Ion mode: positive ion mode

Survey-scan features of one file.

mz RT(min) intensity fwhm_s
223.988 0.76 7.1e2 6
111.011 0.76 4.5e2 6
184.960 0.76 3.3e2 5
183.963 0.76 3.1e2 5
225.987 0.76 2.8e2 5
224.991 0.76 2.4e2 5
320.863 0.80 1.4e3 2
322.863 0.80 6.2e2 2
534.787 0.80 5.8e2 2
236.905 0.80 2.5e2 2
536.784 0.80 2.2e2 3
122.923 0.80 9.1e2 2
139.913 0.82 1.6e3 3
240.864 0.82 1.3e3 3
141.913 0.82 3.1e2 2
242.863 0.82 3.0e2 4
341.815 0.83 7.7e2 3
505.754 0.83 5.3e2 3
404.801 0.83 3.8e2 3
590.732 0.83 2.6e2 4
608.707 0.83 2.6e2 3
792.645 0.83 2.1e2 4
507.755 0.83 2.0e2 3
669.696 0.83 1.9e2 3
104.102 0.85 8.7e2 9
148.060 0.85 3.0e2 10
130.049 0.85 3.0e2 9
455.114 0.87 6.5e2 3
353.083 0.89 3.0e2 3
382.075 0.91 5.0e2 7
383.075 0.91 3.5e2 6
365.102 0.91 2.3e2 7
543.130 0.92 2.2e3 7
263.014 0.92 5.1e2 8
527.156 0.92 2.1e2 7
513.967 0.93 3.8e2 6
308.089 0.95 5.8e2 6
277.028 0.96 2.8e2 5
118.086 0.96 1.7e2 3
396.053 0.98 5.0e2 6
